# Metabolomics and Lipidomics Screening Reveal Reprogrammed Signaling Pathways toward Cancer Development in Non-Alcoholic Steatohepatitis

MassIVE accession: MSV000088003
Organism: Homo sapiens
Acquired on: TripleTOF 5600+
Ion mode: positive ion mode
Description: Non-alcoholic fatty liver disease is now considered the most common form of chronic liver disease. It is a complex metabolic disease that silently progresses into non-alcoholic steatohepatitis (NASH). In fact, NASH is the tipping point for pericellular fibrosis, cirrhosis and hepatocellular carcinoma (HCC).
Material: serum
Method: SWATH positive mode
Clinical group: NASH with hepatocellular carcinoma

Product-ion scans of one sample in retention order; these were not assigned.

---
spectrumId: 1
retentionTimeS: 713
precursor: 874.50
mz: [577.5221,274.0917,579.5283,871.2417,852.4766,866.5302,578.5300,551.4949,580.5336,853.8102]
h: [100.0,97.2,80.5,73.1,72.3,68.0,63.8,56.8,55.7,53.9]

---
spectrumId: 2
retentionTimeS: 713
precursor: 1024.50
mz: [1010.0555,1015.4912,1013.0593,1021.5322,274.0941,1015.3616,1007.5385,1003.5795,1018.4243,1013.5463]
h: [100.0,77.5,65.9,62.8,57.6,57.6,57.5,55.6,54.5,54.2]

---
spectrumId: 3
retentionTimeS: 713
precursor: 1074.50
mz: [274.0963,292.1062,1052.5206,204.0872,1057.5687,1056.8254,1072.9226,1056.5233,1057.0608,1054.8584]
h: [100.0,50.6,31.2,30.2,22.3,21.8,21.4,20.3,18.4,17.8]

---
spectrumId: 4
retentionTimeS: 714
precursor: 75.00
mz: [59.0493,61.0289,69.0477,60.0478,53.0028,55.0544,70.0653,56.0487,53.0390,73.0641]
h: [100.0,13.5,12.6,12.5,11.1,9.2,6.3,4.7,4.5,3.5]

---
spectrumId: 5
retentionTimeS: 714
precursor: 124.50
mz: [118.0865,59.0496,73.0638,58.0655,72.0818,119.0893,116.0773,121.0303,79.0555,107.0856]
h: [100.0,31.1,29.7,25.4,13.8,12.5,12.3,12.1,10.1,10.1]

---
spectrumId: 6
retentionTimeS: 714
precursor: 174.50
mz: [114.9595,149.0228,142.9911,162.1113,133.0632,163.0354,135.0420,170.0952,165.0838,84.9561]
h: [100.0,84.0,82.3,51.9,47.8,45.9,44.6,41.6,38.9,37.9]

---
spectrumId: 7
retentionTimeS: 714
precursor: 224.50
mz: [149.0205,205.1578,220.1817,121.0632,159.0651,145.1014,167.0674,177.1275,163.1105,165.0535]
h: [100.0,92.3,58.4,41.1,40.4,39.0,38.8,38.3,37.4,33.8]

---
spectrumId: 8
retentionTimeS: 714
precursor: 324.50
mz: [215.1184,315.1355,255.1145,283.1099,227.1175,241.1004,302.2369,316.1382,269.1336,187.1222]
h: [100.0,65.7,40.2,37.2,27.3,25.9,23.8,23.4,21.4,20.1]

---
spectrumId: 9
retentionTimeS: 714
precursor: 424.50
mz: [237.1498,414.3011,412.2899,385.3106,401.1427,337.2523,413.1263,409.1875,238.1514,402.2822]
h: [100.0,63.5,51.7,32.2,27.6,22.4,21.0,20.9,20.9,20.7]

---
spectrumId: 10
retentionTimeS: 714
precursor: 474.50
mz: [430.2943,466.3149,448.3081,341.0163,462.2669,431.2996,445.1189,429.0828,337.2498,412.2809]
h: [100.0,53.3,42.2,38.9,34.5,31.9,31.8,29.1,28.7,28.2]

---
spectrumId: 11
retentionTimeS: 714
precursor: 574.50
mz: [554.2589,561.3370,563.2950,567.2273,385.3134,556.2681,560.2780,551.2522,343.1683,561.2418]
h: [100.0,79.9,53.8,44.7,44.5,40.8,38.5,38.3,35.5,35.2]

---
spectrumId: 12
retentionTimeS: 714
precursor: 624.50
mz: [605.3287,385.3115,610.1837,403.3188,355.0709,611.1873,615.3743,414.3022,612.1874,606.3362]
h: [100.0,95.5,85.5,67.6,60.8,58.7,58.5,47.0,42.6,39.9]

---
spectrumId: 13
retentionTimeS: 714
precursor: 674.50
mz: [653.3304,654.3325,464.2841,629.2227,529.2080,665.2437,655.3315,547.2183,461.1533,477.2957]
h: [100.0,39.5,31.7,23.7,23.2,20.0,19.6,15.7,15.7,14.9]

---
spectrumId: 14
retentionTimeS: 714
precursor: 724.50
mz: [721.2112,515.1105,722.2048,517.1122,703.2155,311.0185,705.2321,709.2467,516.1049,711.3656]
h: [100.0,41.7,39.8,22.1,16.3,15.6,15.2,14.3,13.5,9.4]

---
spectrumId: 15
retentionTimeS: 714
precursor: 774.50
mz: [755.3760,754.3818,758.2159,760.1790,767.3517,752.2738,756.3760,765.1812,759.3036,762.3680]
h: [100.0,91.8,69.9,58.0,55.5,49.9,47.3,45.0,44.8,43.5]

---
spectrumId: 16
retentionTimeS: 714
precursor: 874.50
mz: [860.4594,274.0927,866.5391,858.4614,867.5342,856.4487,870.2969,855.1967,872.7311,869.1068]
h: [100.0,66.7,61.9,56.1,53.0,52.4,49.6,49.1,45.8,45.8]

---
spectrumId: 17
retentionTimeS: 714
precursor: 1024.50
mz: [1019.5266,1010.5214,1016.0790,1021.5264,1021.8556,1007.5596,1016.6216,1013.4579,1019.3324,1009.3364]
h: [100.0,93.6,87.7,83.3,79.2,78.3,66.8,62.5,60.2,60.1]

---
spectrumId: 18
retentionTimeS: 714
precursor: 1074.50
mz: [274.0920,292.1050,1056.8306,1051.9127,204.0883,1056.5355,1053.5604,1065.4926,1063.1663,1072.9182]
h: [100.0,49.8,37.1,37.0,35.5,30.6,29.7,29.1,27.3,26.8]

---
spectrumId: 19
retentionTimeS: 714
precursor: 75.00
mz: [59.0487,53.0029,69.0439,61.0306,72.0763,50.0121,53.0400,60.0514,56.0515,54.0087]
h: [100.0,22.5,21.6,17.7,8.3,6.9,5.9,5.0,4.8,4.7]

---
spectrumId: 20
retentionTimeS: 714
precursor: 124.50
mz: [118.0862,58.0644,59.0486,59.0724,81.0668,65.0380,72.0803,73.0653,109.0073,121.0286]
h: [100.0,61.6,27.2,23.6,14.1,13.8,13.3,13.0,12.5,12.2]

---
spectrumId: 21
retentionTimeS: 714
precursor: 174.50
mz: [142.9938,149.0234,158.1548,114.9599,147.0890,163.0425,163.1161,162.1106,164.0694,151.0937]
h: [100.0,86.2,63.2,62.6,47.3,46.3,43.5,42.2,40.9,40.8]

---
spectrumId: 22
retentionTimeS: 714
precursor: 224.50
mz: [149.0224,205.1546,159.0636,167.0697,121.0641,220.1839,163.1106,217.1083,93.0697,177.1253]
h: [100.0,98.8,52.1,43.8,39.5,35.9,33.8,32.1,30.8,30.1]

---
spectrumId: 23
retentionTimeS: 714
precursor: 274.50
mz: [149.0240,195.1018,150.0262,205.0872,263.1239,255.1400,237.1102,121.0296,207.1013,223.1326]
h: [100.0,17.1,10.4,9.7,7.3,6.7,5.5,4.9,4.7,4.1]

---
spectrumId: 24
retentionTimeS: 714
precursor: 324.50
mz: [215.1184,315.1335,255.1129,283.1048,227.1165,241.0953,269.1272,297.1246,216.1212,287.1333]
h: [100.0,74.2,41.6,37.4,34.3,32.9,22.7,22.4,21.9,21.6]

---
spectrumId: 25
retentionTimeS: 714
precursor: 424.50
mz: [237.1467,185.1158,414.2994,402.2858,403.3128,315.2507,409.1841,238.1515,415.3025,385.3185]
h: [100.0,95.6,65.5,45.0,39.5,33.2,30.1,29.6,27.4,25.4]

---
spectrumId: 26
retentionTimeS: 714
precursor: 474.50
mz: [430.2961,466.3154,448.3022,412.2807,337.2514,462.2669,429.0825,445.1194,431.2983,341.0188]
h: [100.0,59.4,43.7,43.4,35.4,35.2,34.8,34.2,32.9,32.6]

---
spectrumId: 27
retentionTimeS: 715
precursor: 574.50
mz: [561.3200,554.2527,385.3074,563.2803,562.3444,556.2636,555.2556,343.1678,566.3355,569.2937]
h: [100.0,64.8,60.0,51.6,39.8,34.7,32.1,31.2,31.0,30.3]

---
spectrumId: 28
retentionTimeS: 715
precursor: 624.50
mz: [385.3091,610.1790,605.3302,403.3174,355.0705,611.1815,615.3694,357.1785,616.3592,597.3676]
h: [100.0,78.9,68.7,60.7,57.7,53.8,53.2,45.4,38.5,37.2]

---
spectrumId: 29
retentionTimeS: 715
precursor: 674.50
mz: [653.3279,654.3295,464.2795,629.2177,529.2039,669.2764,665.2466,461.1562,655.3336,333.1404]
h: [100.0,43.6,35.2,20.3,18.9,15.8,15.3,15.1,14.6,14.2]

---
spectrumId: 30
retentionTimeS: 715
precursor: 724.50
mz: [721.2070,722.2128,515.1061,709.2471,311.0150,705.2342,517.1147,706.2291,707.2371,711.3535]
h: [100.0,55.2,41.3,24.4,24.0,22.2,21.4,16.4,14.2,13.0]

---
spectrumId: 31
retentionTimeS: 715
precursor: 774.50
mz: [755.3757,758.1994,764.1160,754.3848,760.2333,756.3937,767.3785,772.4566,771.3629,765.1406]
h: [100.0,67.9,58.5,57.3,52.8,48.9,43.6,26.6,25.7,25.5]

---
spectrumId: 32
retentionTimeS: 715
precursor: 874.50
mz: [274.0905,855.4279,853.3665,863.2732,866.5302,857.4482,577.5198,853.7938,850.7082,870.5167]
h: [100.0,95.5,77.0,65.3,64.1,62.0,60.3,55.2,55.1,54.0]

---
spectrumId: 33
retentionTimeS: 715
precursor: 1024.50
mz: [1020.5430,1008.0798,1015.9612,1016.6427,1005.4311,1021.5430,274.0917,1021.2324,1007.4056,1004.4114]
h: [100.0,83.8,83.6,70.8,70.6,68.1,65.7,62.8,62.5,62.4]

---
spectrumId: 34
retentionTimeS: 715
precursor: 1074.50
mz: [274.0897,292.0982,1056.2769,1066.2937,1052.5107,1058.7625,204.0832,1052.0551,1056.5131,1056.8419]
h: [100.0,56.8,38.6,34.8,33.1,29.8,29.5,28.4,27.6,26.8]

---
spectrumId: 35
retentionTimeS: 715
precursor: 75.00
mz: [59.0477,61.0369,69.0415,60.0448,72.0778,53.0025,53.0375,70.0630,68.0479,55.0504]
h: [100.0,18.6,17.8,15.5,12.4,12.3,11.8,6.4,5.0,4.6]

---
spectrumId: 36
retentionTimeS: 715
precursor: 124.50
mz: [118.0846,58.0638,73.0641,59.0477,77.0364,72.0798,67.0520,65.0386,108.0772,122.0940]
h: [100.0,68.0,40.9,32.6,27.2,24.1,17.5,16.7,15.4,15.1]

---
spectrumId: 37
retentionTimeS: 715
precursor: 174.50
mz: [142.9929,162.1100,149.0211,114.9602,135.0414,171.1423,84.9593,93.0684,133.1040,163.0356]
h: [100.0,88.1,84.5,64.9,50.4,49.2,44.2,42.7,41.5,41.3]

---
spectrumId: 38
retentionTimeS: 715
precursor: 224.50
mz: [149.0246,205.1596,121.0656,167.0719,163.1119,145.1038,220.1830,159.0657,211.1346,93.0699]
h: [100.0,83.3,51.1,44.9,43.5,43.3,42.1,41.5,30.2,29.6]

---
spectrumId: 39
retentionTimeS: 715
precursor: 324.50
mz: [215.1172,315.1356,255.1132,283.1075,311.1302,241.0941,227.1182,302.2344,269.1246,187.1214]
h: [100.0,68.9,41.6,34.9,31.6,31.0,25.8,24.0,21.4,18.8]

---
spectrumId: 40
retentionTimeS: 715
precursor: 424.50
mz: [237.1495,414.2990,402.2865,412.2823,401.1631,385.3092,185.1193,415.3060,403.2957,337.2534]
h: [100.0,64.6,48.9,28.0,25.1,23.9,21.6,19.8,19.5,19.4]

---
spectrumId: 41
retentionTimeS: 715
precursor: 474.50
mz: [430.2938,466.3163,448.3022,412.2807,337.2531,341.0181,445.1212,462.2704,431.3022,447.1166]
h: [100.0,70.0,45.3,42.8,37.5,31.0,29.6,29.2,27.4,22.3]

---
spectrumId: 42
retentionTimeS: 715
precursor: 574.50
mz: [561.3383,563.2788,555.2563,385.3115,554.2441,564.3173,562.3342,551.2165,543.3238,561.2698]
h: [100.0,79.1,67.0,64.0,62.5,49.0,42.6,38.7,38.5,38.2]

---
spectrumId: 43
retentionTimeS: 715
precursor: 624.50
mz: [610.1768,385.3079,355.0652,605.3301,611.1893,612.1786,403.3178,615.3782,616.3648,597.3581]
h: [100.0,76.4,61.5,60.4,52.3,48.1,41.7,41.7,37.3,36.4]

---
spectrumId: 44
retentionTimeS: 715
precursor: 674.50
mz: [653.3262,654.3214,464.2820,668.2762,655.3204,629.2238,529.2002,477.2948,333.1403,669.2780]
h: [100.0,35.2,22.9,20.2,19.3,16.9,15.4,13.0,12.5,12.1]

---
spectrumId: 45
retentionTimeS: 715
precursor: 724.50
mz: [721.2126,515.1052,722.2137,705.2412,709.2426,517.1151,706.2324,703.2012,707.2351,311.0176]
h: [100.0,40.8,36.3,26.2,18.1,16.9,13.6,11.0,10.8,10.8]

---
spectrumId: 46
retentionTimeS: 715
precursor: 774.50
mz: [758.2049,755.3898,753.3667,751.2948,756.3878,764.3803,769.3659,758.3904,760.2062,759.2206]
h: [100.0,51.4,47.9,44.2,39.6,38.8,37.6,36.1,34.0,33.9]

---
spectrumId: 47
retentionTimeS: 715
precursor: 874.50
mz: [866.5175,274.0885,854.4119,868.3727,867.5300,852.7294,861.3162,869.2740,865.4935,865.3607]
h: [100.0,89.9,69.3,67.4,57.1,56.9,56.7,55.2,53.0,51.2]

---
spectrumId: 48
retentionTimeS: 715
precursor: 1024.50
mz: [1016.4513,1019.5343,1015.3034,1007.4135,1002.1145,1009.5512,1015.4744,1014.9787,1009.1867,1020.5112]
h: [100.0,87.5,79.0,74.2,71.9,68.2,68.0,67.7,67.5,59.9]

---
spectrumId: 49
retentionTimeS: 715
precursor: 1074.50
mz: [274.0887,292.1012,1059.5310,1056.5151,204.0828,1072.5599,1066.8671,1052.0570,1072.7433,1057.7745]
h: [100.0,47.1,36.6,36.6,34.7,33.5,33.2,30.7,26.9,26.8]

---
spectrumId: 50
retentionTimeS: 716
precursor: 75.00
mz: [59.0486,70.0655,60.0447,69.0438,61.0380,60.0803,53.0380,58.9962,53.0027,65.0369]
h: [100.0,17.9,17.8,16.5,16.1,9.2,9.1,8.7,7.0,5.4]

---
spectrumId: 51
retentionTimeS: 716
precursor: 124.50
mz: [118.0865,58.0652,59.0487,121.0266,73.0645,72.0816,59.0727,65.0390,58.0337,91.0546]
h: [100.0,55.7,28.5,27.9,20.6,16.1,16.0,13.0,12.1,12.1]

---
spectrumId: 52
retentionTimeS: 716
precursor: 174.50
mz: [149.0257,114.9626,162.1155,142.9926,163.0421,135.0442,91.0539,93.0713,171.1520,170.0929]
h: [100.0,65.5,59.1,53.4,53.3,38.2,37.4,36.0,35.7,35.4]

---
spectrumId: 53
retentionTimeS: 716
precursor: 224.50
mz: [149.0246,205.1598,121.0667,177.0557,205.1237,163.1129,159.0661,167.0719,165.0550,207.1587]
h: [100.0,40.6,34.1,29.9,29.4,29.1,27.4,26.1,25.4,24.7]

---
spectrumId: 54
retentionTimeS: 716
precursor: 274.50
mz: [149.0228,150.0245,237.1455,195.1016,195.1360,255.1562,219.1353,179.0696,213.1476,205.0838]
h: [100.0,13.6,12.9,12.4,12.3,10.9,9.8,9.7,8.7,7.7]

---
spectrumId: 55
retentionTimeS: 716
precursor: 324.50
mz: [215.1158,315.1316,311.1223,283.1045,255.1104,241.0945,227.1160,269.1259,314.2284,187.1220]
h: [100.0,95.6,55.4,36.3,36.2,31.6,26.8,25.0,23.7,23.2]

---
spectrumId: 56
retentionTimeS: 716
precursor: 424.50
mz: [237.1474,402.2834,414.3002,412.2823,403.2918,385.3098,357.1579,415.2973,409.2040,238.1503]
h: [100.0,64.3,53.8,38.2,28.3,27.2,25.2,24.1,23.9,21.1]

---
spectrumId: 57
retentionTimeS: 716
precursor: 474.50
mz: [430.2977,466.3130,341.0182,412.2835,337.2532,448.3067,462.2690,429.0871,431.3037,445.1236]
h: [100.0,52.6,39.8,37.9,36.2,35.6,26.2,25.5,25.1,23.2]

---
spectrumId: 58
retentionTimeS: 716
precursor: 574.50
mz: [563.2850,551.2057,561.2921,561.3460,567.2588,562.3321,385.3124,569.2973,554.2672,556.2485]
h: [100.0,50.9,50.3,50.3,42.6,40.2,36.4,36.0,34.8,32.6]

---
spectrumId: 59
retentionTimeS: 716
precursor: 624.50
mz: [610.1822,605.3189,385.3073,403.3207,355.0648,606.3222,616.3578,611.1796,612.1759,615.3674]
h: [100.0,89.5,81.1,57.5,53.8,51.9,51.4,48.8,42.5,34.1]

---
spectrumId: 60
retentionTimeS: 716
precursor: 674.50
mz: [653.3263,654.3355,464.2810,668.2717,629.2259,529.2072,669.2656,665.2491,333.1430,655.3246]
h: [100.0,53.8,43.3,30.0,27.0,26.9,26.4,26.2,25.7,23.7]

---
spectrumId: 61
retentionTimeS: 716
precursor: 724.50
mz: [721.2115,515.1010,722.2150,705.2289,706.2300,517.1177,311.0174,701.3741,701.2512,711.3431]
h: [100.0,47.3,43.9,19.2,15.8,15.6,14.8,13.6,12.4,12.2]

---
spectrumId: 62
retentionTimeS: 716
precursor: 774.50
mz: [755.3929,769.3665,758.2171,753.3520,759.2097,751.3034,759.3782,756.3920,756.6452,761.3704]
h: [100.0,83.6,75.2,47.3,44.8,44.5,40.7,40.6,39.5,39.5]

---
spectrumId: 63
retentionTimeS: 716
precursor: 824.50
mz: [809.3505,821.2524,805.4556,815.3177,807.4813,810.3262,808.3713,820.3311,810.0597,813.3640]
h: [100.0,67.6,63.8,62.4,62.2,60.6,58.9,57.5,55.8,55.7]

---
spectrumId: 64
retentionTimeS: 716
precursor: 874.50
mz: [866.5314,274.0940,860.6260,867.4128,870.4543,579.5406,855.3591,577.5187,864.4774,864.8151]
h: [100.0,71.8,65.8,61.2,58.7,49.2,48.1,46.8,45.4,45.4]

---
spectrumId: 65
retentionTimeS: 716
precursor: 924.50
mz: [910.5391,909.8795,920.3618,904.2966,921.3961,921.8669,274.0924,911.4876,902.3705,919.9281]
h: [100.0,80.7,72.4,63.4,58.7,55.0,54.8,48.2,47.7,46.7]

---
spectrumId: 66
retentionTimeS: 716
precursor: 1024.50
mz: [1019.5706,1011.3387,1024.4954,1012.5065,1019.8833,1005.4031,1013.0798,1004.9360,1002.6832,1022.4241]
h: [100.0,85.8,81.8,81.1,80.8,80.7,75.7,69.8,69.4,65.0]

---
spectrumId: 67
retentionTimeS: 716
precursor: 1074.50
mz: [274.0897,292.1027,1066.5455,1066.7810,1052.5072,1060.9218,1052.6411,1068.1837,1052.0573,1062.0446]
h: [100.0,49.0,45.6,40.0,39.7,36.0,35.9,33.3,33.1,31.4]

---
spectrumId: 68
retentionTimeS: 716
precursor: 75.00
mz: [59.0489,69.0431,61.0358,70.0630,53.0002,67.0533,60.0777,72.0786,60.0518,53.0369]
h: [100.0,22.4,15.5,14.7,13.2,12.4,7.2,5.9,5.5,5.1]

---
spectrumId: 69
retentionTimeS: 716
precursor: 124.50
mz: [118.0875,58.0657,59.0497,72.0833,65.0404,70.0669,73.0669,59.0735,119.0908,84.0819]
h: [100.0,52.8,23.5,20.8,16.8,16.6,15.7,14.7,13.9,10.8]

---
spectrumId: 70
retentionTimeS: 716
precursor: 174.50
mz: [149.0211,142.9903,114.9609,162.1108,130.0602,73.0649,115.0510,135.0992,133.0649,107.0493]
h: [100.0,78.2,65.9,64.9,47.8,47.3,47.3,46.3,46.0,45.9]

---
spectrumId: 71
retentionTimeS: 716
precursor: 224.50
mz: [205.1584,149.0217,159.0653,91.0541,165.0556,121.0660,211.1358,217.1059,205.1260,220.1814]
h: [100.0,97.5,54.2,42.6,41.4,40.5,40.0,39.2,39.0,37.2]

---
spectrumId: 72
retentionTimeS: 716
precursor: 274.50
mz: [149.0216,179.0682,237.1477,255.1563,150.0240,219.1365,213.1469,195.1367,195.1008,205.0847]
h: [100.0,10.3,9.2,9.0,8.9,8.8,8.3,8.0,6.1,5.8]

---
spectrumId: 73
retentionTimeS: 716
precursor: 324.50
mz: [215.1185,315.1345,311.1260,283.1089,255.1134,241.0975,314.2357,227.1149,297.1270,269.1279]
h: [100.0,90.5,87.7,69.1,35.9,33.1,31.4,26.8,25.4,22.1]

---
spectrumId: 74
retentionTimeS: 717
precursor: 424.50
mz: [237.1503,185.1190,402.2884,414.3013,409.1950,357.1606,412.2921,337.2473,315.2593,385.3188]
h: [100.0,96.8,72.1,61.7,35.6,33.3,31.4,26.5,25.0,22.5]

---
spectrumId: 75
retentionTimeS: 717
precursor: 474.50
mz: [430.2953,466.3138,448.3073,412.2874,337.2520,462.2715,445.1220,431.2975,341.0150,469.1440]
h: [100.0,65.0,47.9,38.7,37.4,35.8,34.4,32.5,29.0,28.0]

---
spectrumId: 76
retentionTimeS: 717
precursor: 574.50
mz: [563.2806,561.3323,569.3054,554.2576,385.3092,197.0814,555.2530,560.2495,565.3307,563.3253]
h: [100.0,96.4,82.3,75.5,62.0,61.8,60.9,60.0,48.9,45.4]

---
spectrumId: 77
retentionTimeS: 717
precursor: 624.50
mz: [610.1808,385.3091,355.0704,611.1798,605.3347,615.3655,616.3734,612.1884,414.3021,357.1819]
h: [100.0,92.5,62.0,61.9,60.0,56.1,44.6,41.1,37.4,35.7]

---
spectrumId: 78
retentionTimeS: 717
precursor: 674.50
mz: [653.3265,654.3323,464.2845,668.2682,665.2606,667.2949,629.2318,461.1499,660.1611,669.2755]
h: [100.0,39.4,37.9,33.7,27.8,26.5,25.5,24.7,24.2,22.2]

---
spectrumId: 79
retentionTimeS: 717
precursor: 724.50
mz: [721.2107,722.2076,515.1099,709.2568,705.2296,311.0169,517.1201,703.2231,720.2693,721.3291]
h: [100.0,47.0,32.8,23.0,22.7,18.5,16.6,15.2,14.5,14.3]

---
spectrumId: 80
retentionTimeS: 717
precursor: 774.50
mz: [755.3806,758.2165,754.3742,771.3823,769.3839,765.1650,764.1062,760.2024,763.2612,755.2357]
h: [100.0,98.1,74.8,62.6,59.5,58.3,48.1,43.1,37.1,36.8]

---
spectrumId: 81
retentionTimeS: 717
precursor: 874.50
mz: [867.4587,857.3538,866.5430,856.0184,853.5275,853.3450,851.4188,854.4295,869.4524,855.4155]
h: [100.0,93.8,75.6,75.4,70.8,65.8,63.8,63.5,62.4,60.1]

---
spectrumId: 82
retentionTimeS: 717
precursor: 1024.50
mz: [1022.3569,1004.0222,1007.8475,1010.4793,1007.5211,1012.7848,1020.0074,1016.6063,1002.6466,997.8447]
h: [100.0,96.2,87.4,83.1,78.3,73.6,67.2,65.0,64.4,63.9]

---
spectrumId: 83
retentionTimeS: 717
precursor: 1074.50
mz: [274.0930,1063.5165,292.1053,1071.5112,1054.5554,1067.8025,1067.3804,1059.4565,1061.2695,1063.3081]
h: [100.0,56.1,45.4,41.9,39.6,37.7,34.5,33.5,32.6,32.5]

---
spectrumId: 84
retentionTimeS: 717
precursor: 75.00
mz: [59.0498,61.0297,69.0473,53.0028,70.0670,60.0535,58.0650,72.0778,56.0453,51.0209]
h: [100.0,22.4,18.4,16.1,9.4,9.4,7.2,6.3,5.6,5.3]

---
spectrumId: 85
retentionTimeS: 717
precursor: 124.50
mz: [118.0859,58.0657,59.0490,65.0381,59.0734,70.0647,121.0292,72.0806,91.0542,108.0817]
h: [100.0,63.4,44.8,31.4,25.0,22.3,18.6,16.4,12.7,11.3]

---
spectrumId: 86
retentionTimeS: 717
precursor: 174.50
mz: [142.9918,149.0213,162.1088,135.0409,152.1429,114.9608,93.0685,73.0629,163.0383,107.0486]
h: [100.0,96.8,86.2,68.0,52.7,47.0,45.4,43.3,42.7,40.0]

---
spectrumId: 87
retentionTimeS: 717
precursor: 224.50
mz: [205.1557,149.0221,220.1789,159.0654,145.1011,167.0680,217.1046,177.1251,163.1111,121.0648]
h: [100.0,70.1,44.1,40.8,32.7,29.9,29.3,28.9,28.1,23.8]

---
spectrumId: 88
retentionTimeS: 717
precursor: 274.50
mz: [149.0229,237.1486,179.0713,195.1366,150.0268,213.1472,255.1581,219.1360,195.1031,221.1158]
h: [100.0,17.2,14.9,12.8,12.3,11.8,10.6,8.9,6.3,5.6]

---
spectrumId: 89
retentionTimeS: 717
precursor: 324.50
mz: [315.1348,283.1097,311.1276,215.1183,241.0975,316.1363,255.1159,284.1108,317.1427,297.1221]
h: [100.0,75.7,66.3,52.8,36.0,29.0,28.8,16.7,16.7,16.2]

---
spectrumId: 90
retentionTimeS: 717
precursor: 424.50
mz: [237.1472,414.2970,412.2834,402.2830,403.3089,385.3069,386.3127,413.2853,409.1827,414.2361]
h: [100.0,91.0,79.8,70.6,46.5,42.6,31.7,25.4,25.3,24.6]

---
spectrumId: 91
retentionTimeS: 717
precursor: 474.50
mz: [430.2938,445.1213,466.3136,341.0138,448.3024,462.2683,412.2820,337.2479,429.0872,469.1463]
h: [100.0,57.1,56.3,49.4,41.0,38.6,35.4,35.2,33.2,30.1]

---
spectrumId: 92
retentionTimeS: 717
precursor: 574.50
mz: [563.2722,561.3278,567.2894,385.3132,554.2590,559.2986,551.1958,197.0820,565.2402,555.2668]
h: [100.0,70.3,49.7,42.2,41.6,35.3,33.8,32.7,31.0,28.8]

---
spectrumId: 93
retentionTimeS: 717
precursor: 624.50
mz: [610.1881,385.3139,605.3264,611.1839,355.0682,615.3759,414.3010,403.3247,597.3596,616.3724]
h: [100.0,85.4,84.2,65.9,57.2,49.5,47.5,45.7,44.9,37.2]

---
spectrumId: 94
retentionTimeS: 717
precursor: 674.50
mz: [653.3317,654.3299,668.2670,464.2839,669.2834,629.2166,655.3263,660.1609,651.3252,529.2029]
h: [100.0,50.4,33.7,29.8,25.9,21.5,19.9,17.9,17.8,17.7]

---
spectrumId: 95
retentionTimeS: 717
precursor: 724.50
mz: [721.2103,722.2147,515.1015,517.1122,709.2599,385.1147,721.3322,705.2328,711.3516,703.2203]
h: [100.0,54.0,43.1,21.3,20.5,20.5,18.5,17.8,16.2,15.1]

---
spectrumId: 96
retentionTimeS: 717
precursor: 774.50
mz: [755.3818,758.2163,759.2210,760.1998,762.2380,764.1275,759.8525,763.3497,754.3734,766.4844]
h: [100.0,79.7,67.0,52.3,43.0,37.8,37.5,36.8,33.3,31.6]

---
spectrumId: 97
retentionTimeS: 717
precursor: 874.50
mz: [867.3908,863.4046,274.0909,871.4503,857.4363,855.3497,865.2325,858.3491,866.4962,857.2783]
h: [100.0,86.9,67.0,66.6,66.2,62.5,60.8,56.8,55.7,54.9]

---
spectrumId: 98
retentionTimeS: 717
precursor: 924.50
mz: [909.0490,911.3454,910.5673,905.5568,909.2957,921.9759,919.9297,921.2805,918.1950,919.6478]
h: [100.0,94.4,85.8,81.6,79.8,78.2,73.9,65.6,63.6,61.7]

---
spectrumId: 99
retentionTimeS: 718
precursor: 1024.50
mz: [1022.2710,1001.5969,1015.4369,1004.8062,1020.5524,997.3471,1009.5302,1002.0413,1011.6242,1004.5922]
h: [100.0,87.5,76.1,75.5,74.0,70.6,66.5,66.4,64.3,64.1]

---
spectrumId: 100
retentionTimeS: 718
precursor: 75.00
mz: [59.0506,69.0452,53.0017,61.0381,73.0693,72.0796,60.0788,58.0268,53.0372,70.0652]
h: [100.0,20.4,13.8,9.8,8.7,5.3,4.9,4.0,3.2,3.1]
